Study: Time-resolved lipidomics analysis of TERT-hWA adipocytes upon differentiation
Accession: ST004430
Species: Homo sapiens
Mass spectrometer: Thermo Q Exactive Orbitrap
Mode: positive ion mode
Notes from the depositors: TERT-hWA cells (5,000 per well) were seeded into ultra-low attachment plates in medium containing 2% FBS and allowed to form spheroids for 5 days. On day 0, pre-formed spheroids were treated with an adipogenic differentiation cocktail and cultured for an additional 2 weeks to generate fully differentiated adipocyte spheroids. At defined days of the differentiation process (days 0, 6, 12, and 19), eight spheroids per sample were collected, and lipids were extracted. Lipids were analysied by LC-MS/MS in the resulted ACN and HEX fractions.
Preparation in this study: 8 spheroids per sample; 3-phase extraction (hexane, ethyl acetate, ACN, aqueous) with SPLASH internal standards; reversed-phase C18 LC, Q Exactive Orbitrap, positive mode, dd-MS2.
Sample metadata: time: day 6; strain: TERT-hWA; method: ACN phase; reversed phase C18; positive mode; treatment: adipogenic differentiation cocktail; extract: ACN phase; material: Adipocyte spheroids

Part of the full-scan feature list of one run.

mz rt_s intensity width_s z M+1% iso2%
290.160 17 1.2e4 30 - - -
256.155 17 1.2e4 33 - - -
312.889 22 1.2e4 16 - - -
344.243 22 1.2e4 27 - - -
400.168 25 1.4e4 19 - - -
316.176 25 1.0e4 27 - - -
708.748 27 1.2e4 19 - - -
365.346 27 1.2e4 22 - - -
335.852 30 1.2e4 11 - - -
348.347 33 1.5e4 24 - - -
702.791 36 1.3e4 19 - - -
402.233 46 1.3e5 11 - - -
314.181 49 1.0e5 11 - - -
344.208 49 8.9e4 22 - - -
311.147 52 1.2e5 16 - - -
328.233 52 1.1e5 8 - - -
285.131 52 9.6e4 16 - - -
425.215 52 7.1e4 27 - - -
305.245 52 5.7e4 27 - - -
271.152 54 1.5e5 19 - - -
294.155 54 1.4e5 8 - - -
282.204 54 1.2e5 8 - - -
296.243 54 1.2e5 14 - - -
292.212 54 1.1e5 19 - - -
337.198 54 1.1e5 11 - - -
293.196 54 8.9e4 14 - - -
257.173 54 8.8e4 14 - - -
304.212 54 5.8e4 16 - - -
277.085 57 1.2e5 11 - - -
284.186 57 1.1e5 14 - - -
351.214 57 9.8e4 14 - - -
319.188 57 6.3e4 24 - - -
311.220 57 5.2e4 33 - - -
349.199 57 4.8e4 11 - - -
251.163 60 1.3e5 27 - - -
298.237 60 8.8e4 14 - - -
307.188 60 8.6e4 16 - - -
275.162 60 7.7e4 11 - - -
270.206 60 7.4e4 14 - - -
321.204 60 7.0e4 14 - - -
265.179 60 6.1e4 24 - - -
305.172 60 5.2e4 11 - - -
330.228 60 4.2e4 33 - - -
400.306 60 4.0e4 14 - - -
320.189 60 3.7e4 24 - - -
374.290 60 3.7e4 25 - - -
350.987 63 1.4e5 8 - - -
348.990 63 1.3e5 11 - - -
277.142 63 1.2e5 22 - - -
258.206 63 9.6e4 19 - - -
272.222 63 9.4e4 33 - - -
281.211 63 8.2e4 19 - - -
263.082 63 7.8e4 49 - - -
255.196 63 7.4e4 33 - - -
377.209 63 6.6e4 16 - - -
289.177 63 6.4e4 14 - - -
328.212 63 6.3e4 8 - - -
256.191 63 5.6e4 19 - - -
335.220 63 5.1e4 33 - - -
302.233 63 5.1e4 35 - - -
280.212 63 4.0e4 177 - - -
310.237 63 3.8e4 46 - - -
616.464 65 9.2e4 8 - - -
322.258 65 8.1e4 19 - - -
284.222 65 5.1e4 27 - - -
285.205 65 4.9e4 16 - - -
326.232 65 4.2e4 27 - - -
346.259 65 4.1e4 27 - - -
344.243 65 3.6e4 67 - - -
262.253 65 3.1e4 177 - - -
294.264 68 1.2e5 8 - - -
322.222 68 6.3e4 30 - - -
354.264 68 5.0e4 33 - - -
298.201 68 3.8e4 24 - - -
275.200 68 2.7e4 62 - - -
398.752 71 7.2e4 25 - - -
458.709 71 4.8e4 16 - - -
514.671 71 4.8e4 11 - - -
454.714 71 4.4e4 22 - - -
372.238 71 3.8e4 14 - - -
358.260 71 2.9e4 19 - - -
261.185 71 2.5e4 14 - - -
303.232 73 1.4e5 19 - - -
356.279 73 1.4e5 19 - - -
280.838 73 1.4e5 49 - - -
314.232 73 1.3e5 14 - - -
338.796 73 1.0e5 33 - - -
340.793 73 9.4e4 33 - - -
334.295 73 8.3e4 16 - - -
456.711 73 7.9e4 19 - - -
342.227 73 7.5e4 16 - - -
340.248 73 6.0e4 33 - - -
396.755 73 5.6e4 22 - - -
406.784 73 5.2e4 41 - - -
440.264 73 5.0e4 11 - - -
308.222 73 5.0e4 19 - - -
295.227 73 4.6e4 123 - - -
408.781 73 3.9e4 38 - - -
400.749 73 3.8e4 19 - - -
297.205 73 3.6e4 30 - - -
